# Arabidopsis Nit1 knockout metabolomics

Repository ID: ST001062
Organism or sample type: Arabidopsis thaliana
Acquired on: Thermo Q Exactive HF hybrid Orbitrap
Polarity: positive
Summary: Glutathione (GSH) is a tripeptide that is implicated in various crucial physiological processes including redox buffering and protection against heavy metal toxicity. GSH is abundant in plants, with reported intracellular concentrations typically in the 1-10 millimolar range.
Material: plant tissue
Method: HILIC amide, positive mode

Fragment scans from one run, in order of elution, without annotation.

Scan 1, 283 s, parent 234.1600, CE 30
strong (>30%): 117.0852 118.0893

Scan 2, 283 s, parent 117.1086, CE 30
strong (>30%): 89.0903
medium (5-30%): 75.0635 107.1005

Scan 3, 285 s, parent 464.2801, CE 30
strong (>30%): 117.0852 186.1491
weak (<5%): 100.1122 168.1386

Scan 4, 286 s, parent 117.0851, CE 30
strong (>30%): 117.0852
medium (5-30%): 89.0903
weak (<5%): 107.1008

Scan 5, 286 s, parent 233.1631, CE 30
strong (>30%): 117.0852

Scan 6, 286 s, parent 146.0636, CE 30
strong (>30%): 61.0109 146.0607
medium (5-30%): 55.0546 65.0059 82.0653 87.0266 98.0603 101.0421 128.0499
weak (<5%): 75.0265 81.0339 129.0369

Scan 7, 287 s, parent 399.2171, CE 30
strong (>30%): 117.0852

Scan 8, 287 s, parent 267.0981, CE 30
strong (>30%): 150.0552
medium (5-30%): 85.0286 87.0806 267.0979
weak (<5%): 69.0701 97.0286 127.0391 145.0498

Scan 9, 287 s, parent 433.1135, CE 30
strong (>30%): 287.0553

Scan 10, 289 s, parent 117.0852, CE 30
strong (>30%): 117.0852
medium (5-30%): 89.0902
weak (<5%): 65.9543 75.0632

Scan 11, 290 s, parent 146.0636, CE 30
strong (>30%): 55.0547 61.0109 146.0609
medium (5-30%): 65.0058 81.0336 82.0653 87.0266 98.0604 101.0423
weak (<5%): 58.9954 70.0652 75.0264 128.0494 129.0374

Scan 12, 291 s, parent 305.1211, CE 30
strong (>30%): 305.1209
weak (<5%): 143.0681

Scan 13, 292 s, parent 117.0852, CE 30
strong (>30%): 117.0852
medium (5-30%): 89.0902
weak (<5%): 75.0632 107.1008

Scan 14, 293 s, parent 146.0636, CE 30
strong (>30%): 146.0607
medium (5-30%): 55.0547 61.0110 82.0653 87.0264 98.0601 101.0422 128.0497
weak (<5%): 56.0581 65.0056 75.0267 75.9934 122.9700 129.0377

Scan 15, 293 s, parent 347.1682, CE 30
strong (>30%): 347.1680
weak (<5%): 185.0787

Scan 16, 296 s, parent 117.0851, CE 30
strong (>30%): 117.0852
medium (5-30%): 59.0495 89.0902
weak (<5%): 75.0634 107.1007

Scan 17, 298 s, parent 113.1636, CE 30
strong (>30%): 61.9456 70.0654 96.0445 96.0810

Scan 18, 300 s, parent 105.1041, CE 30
strong (>30%): 60.0811 61.0844
medium (5-30%): 58.0654 59.0689

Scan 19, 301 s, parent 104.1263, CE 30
strong (>30%): 60.0811
medium (5-30%): 58.0655
weak (<5%): 59.0733

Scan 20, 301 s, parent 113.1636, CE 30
strong (>30%): 113.1636
medium (5-30%): 69.1375
weak (<5%): 66.1156

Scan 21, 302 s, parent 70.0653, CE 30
strong (>30%): 70.0652
weak (<5%): 68.0496

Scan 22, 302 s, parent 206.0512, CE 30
strong (>30%): 130.0652
medium (5-30%): 156.0682 162.0373 189.0482 206.0490
weak (<5%): 155.0605 161.0295

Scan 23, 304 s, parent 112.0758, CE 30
strong (>30%): 70.0653

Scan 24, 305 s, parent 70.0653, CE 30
strong (>30%): 70.0653
weak (<5%): 68.0497

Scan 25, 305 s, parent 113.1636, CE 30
strong (>30%): 70.0653 71.0686
medium (5-30%): 96.0444
weak (<5%): 96.8715

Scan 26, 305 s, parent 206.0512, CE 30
strong (>30%): 130.0652
medium (5-30%): 155.0604 156.0683 162.0373 189.0482 206.0491
weak (<5%): 161.0295

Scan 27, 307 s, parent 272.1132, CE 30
strong (>30%): 110.0602

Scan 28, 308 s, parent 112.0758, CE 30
strong (>30%): 70.0653

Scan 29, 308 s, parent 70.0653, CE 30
strong (>30%): 70.0653
weak (<5%): 68.0497

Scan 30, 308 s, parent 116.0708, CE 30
strong (>30%): 70.0653
medium (5-30%): 116.0708

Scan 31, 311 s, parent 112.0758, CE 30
strong (>30%): 70.0653

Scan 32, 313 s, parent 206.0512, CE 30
strong (>30%): 130.0652
medium (5-30%): 155.0604 156.0682 162.0373 189.0482 206.0488
weak (<5%): 161.0295

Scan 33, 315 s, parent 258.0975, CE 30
strong (>30%): 96.0445

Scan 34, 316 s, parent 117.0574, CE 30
strong (>30%): 117.0574
medium (5-30%): 90.0465
weak (<5%): 59.0494 66.0466 89.0386

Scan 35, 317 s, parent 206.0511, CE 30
strong (>30%): 130.0652
medium (5-30%): 155.0604 156.0683 162.0373 189.0482 206.0489
weak (<5%): 161.0296

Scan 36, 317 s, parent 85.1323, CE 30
strong (>30%): 66.1156 68.1296 85.1323

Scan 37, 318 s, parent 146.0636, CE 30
strong (>30%): 55.0546 61.0110 82.0654 98.0603 101.0423 146.0617
medium (5-30%): 65.0058 81.0336 87.0264 100.0758 118.0599 121.9663 129.0367 135.0804

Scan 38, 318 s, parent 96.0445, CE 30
strong (>30%): 96.0445
weak (<5%): 68.0496

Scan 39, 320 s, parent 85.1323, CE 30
strong (>30%): 66.1156 68.1296 85.1323

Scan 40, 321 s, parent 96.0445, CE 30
strong (>30%): 96.0445
weak (<5%): 68.0497

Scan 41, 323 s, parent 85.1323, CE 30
strong (>30%): 66.1156 68.1296 85.1323

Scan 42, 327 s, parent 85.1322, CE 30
strong (>30%): 57.0339
medium (5-30%): 57.0532 67.0543

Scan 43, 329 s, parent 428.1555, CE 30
strong (>30%): 88.0757
weak (<5%): 70.0652 179.1101

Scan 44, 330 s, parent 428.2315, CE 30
strong (>30%): 88.0757
weak (<5%): 70.0652 179.1102

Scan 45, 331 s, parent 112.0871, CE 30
strong (>30%): 70.0653

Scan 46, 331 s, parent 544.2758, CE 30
strong (>30%): 88.0758
weak (<5%): 70.0653

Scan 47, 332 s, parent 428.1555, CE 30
strong (>30%): 88.0758
weak (<5%): 70.0652 179.1105

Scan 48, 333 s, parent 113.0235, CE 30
strong (>30%): 113.0234
medium (5-30%): 71.0686
weak (<5%): 67.0181 70.0653 95.0127

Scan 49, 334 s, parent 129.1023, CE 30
strong (>30%): 57.0450 129.1023
medium (5-30%): 61.0109 83.0603 111.0916
weak (<5%): 70.0652 74.9611

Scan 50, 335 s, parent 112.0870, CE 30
strong (>30%): 70.0653

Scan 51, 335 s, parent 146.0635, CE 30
strong (>30%): 146.0613
medium (5-30%): 55.0546 61.0109 82.0655 87.0263 98.0601 101.0420 118.0655
weak (<5%): 65.0058 75.0262 81.0337 85.0284 86.0317 129.0372

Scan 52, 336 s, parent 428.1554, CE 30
strong (>30%): 88.0758
medium (5-30%): 161.0632 179.0738
weak (<5%): 70.0652 179.1101

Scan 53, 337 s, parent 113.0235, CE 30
strong (>30%): 113.0234
weak (<5%): 67.0180 70.0652 71.0686 95.0128

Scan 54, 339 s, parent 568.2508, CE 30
strong (>30%): 112.0506

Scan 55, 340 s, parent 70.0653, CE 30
strong (>30%): 70.0653
weak (<5%): 68.0497

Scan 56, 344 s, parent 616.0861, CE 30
strong (>30%): 132.0479
medium (5-30%): 85.0285 87.0264 128.0529 130.0687 374.0765
weak (<5%): 71.9904 82.0652 97.0286 127.0390 145.0497 178.0357 194.0129 212.0233

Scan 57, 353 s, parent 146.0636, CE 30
strong (>30%): 55.0547 61.0109 82.0652 87.0266 101.0417 146.0616
medium (5-30%): 58.9955 65.0060 70.0653 81.0336 89.0420 98.0602 118.0659 129.0374

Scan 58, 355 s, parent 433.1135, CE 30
strong (>30%): 287.0553

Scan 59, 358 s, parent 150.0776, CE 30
strong (>30%): 150.0775
weak (<5%): 150.0550 150.1062

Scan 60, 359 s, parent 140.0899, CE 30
strong (>30%): 140.0898
medium (5-30%): 97.0841
weak (<5%): 70.0652 96.0444 113.0790

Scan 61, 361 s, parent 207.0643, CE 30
strong (>30%): 130.0652 174.0373
medium (5-30%): 71.9903 117.0574 119.0492 147.0441 156.0683 162.0373 173.0295 175.0390 190.0560
weak (<5%): 91.0543 149.0295 189.0481

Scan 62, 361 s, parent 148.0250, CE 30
strong (>30%): 61.0109 68.0496 148.0227
medium (5-30%): 80.9828 100.0212 120.0554
weak (<5%): 56.0577 60.0445 69.0573 89.8683 120.0652

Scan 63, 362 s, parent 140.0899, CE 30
strong (>30%): 140.0899
medium (5-30%): 97.0841
weak (<5%): 95.0684 113.0790

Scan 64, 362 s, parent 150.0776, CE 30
strong (>30%): 150.0776
weak (<5%): 68.0498

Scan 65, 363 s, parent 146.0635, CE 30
strong (>30%): 146.0609
medium (5-30%): 55.0545 61.0109 65.0056 75.0266 82.0652 87.0265 98.0602 101.0420 118.0649 128.0495
weak (<5%): 81.0334 100.0752 129.0369

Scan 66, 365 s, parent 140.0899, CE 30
strong (>30%): 140.0899
medium (5-30%): 97.0842
weak (<5%): 113.0790

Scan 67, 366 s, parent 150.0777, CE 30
strong (>30%): 150.0776
weak (<5%): 94.0650

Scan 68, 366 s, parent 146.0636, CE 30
strong (>30%): 55.0546 61.0110 146.0612
medium (5-30%): 65.0058 75.0265 81.0338 82.0651 87.0263 91.0542 98.0602 101.0421 118.0653 128.0499 129.0368

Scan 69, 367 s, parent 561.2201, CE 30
strong (>30%): 60.0559

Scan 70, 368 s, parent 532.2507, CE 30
strong (>30%): 60.0559
weak (<5%): 201.0546 335.0920 355.1184 367.1187

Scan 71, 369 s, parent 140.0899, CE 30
strong (>30%): 140.0898
medium (5-30%): 97.0842
weak (<5%): 113.0790

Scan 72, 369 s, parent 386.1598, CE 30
strong (>30%): 60.0559
medium (5-30%): 83.0730 212.8435
weak (<5%): 156.0848 224.0784

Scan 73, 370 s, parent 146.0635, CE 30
strong (>30%): 55.0546 61.0110 101.0421 146.0616
medium (5-30%): 65.0057 75.0262 82.0652 87.0267 98.0598 100.1118 128.0497 129.0369
weak (<5%): 118.0651 122.9706

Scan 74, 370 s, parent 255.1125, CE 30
strong (>30%): 60.0559
weak (<5%): 124.0394

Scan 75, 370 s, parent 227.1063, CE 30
strong (>30%): 196.0639

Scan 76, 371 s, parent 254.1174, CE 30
strong (>30%): 59.0607

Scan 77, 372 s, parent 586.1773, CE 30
strong (>30%): 196.0639
medium (5-30%): 391.1201

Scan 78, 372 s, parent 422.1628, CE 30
strong (>30%): 196.0640
medium (5-30%): 227.1062

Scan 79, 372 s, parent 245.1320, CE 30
strong (>30%): 142.0333 216.7266 245.1304
medium (5-30%): 139.1493

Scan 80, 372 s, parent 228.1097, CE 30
strong (>30%): 197.0670
medium (5-30%): 196.0641

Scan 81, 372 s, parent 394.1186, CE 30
strong (>30%): 196.0642 197.0671 198.0592 199.0628

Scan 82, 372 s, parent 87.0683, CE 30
strong (>30%): 50.9971 54.9359 58.9959 60.0726 68.0017 70.0652 74.0598 77.0774 78.0351 79.8787 80.0238 84.0843

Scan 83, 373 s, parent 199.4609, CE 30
strong (>30%): 100.0758 101.0792 115.0950
medium (5-30%): 71.0686 110.0074 155.0366

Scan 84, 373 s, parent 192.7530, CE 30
strong (>30%): 57.9483 61.0460 94.8597 161.0596

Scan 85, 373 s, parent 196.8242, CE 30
strong (>30%): 100.0759 101.0792 115.0951
medium (5-30%): 153.0415

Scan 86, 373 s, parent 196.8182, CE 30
strong (>30%): 100.0758 101.0792 115.0949
medium (5-30%): 153.0414

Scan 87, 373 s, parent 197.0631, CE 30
strong (>30%): 197.0668
medium (5-30%): 101.0792
weak (<5%): 100.0758 108.0114 115.0950 153.0413

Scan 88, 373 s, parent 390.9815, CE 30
strong (>30%): 196.0641

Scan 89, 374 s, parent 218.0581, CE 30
strong (>30%): 114.0915 140.1171 144.9957

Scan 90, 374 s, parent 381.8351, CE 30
strong (>30%): 217.2789
medium (5-30%): 54.1020 90.0009 91.3716 109.8341 113.8117 175.7939 220.1198

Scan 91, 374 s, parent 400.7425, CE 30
strong (>30%): 54.6804 99.5235 99.5961 141.4384 206.2524 231.0956
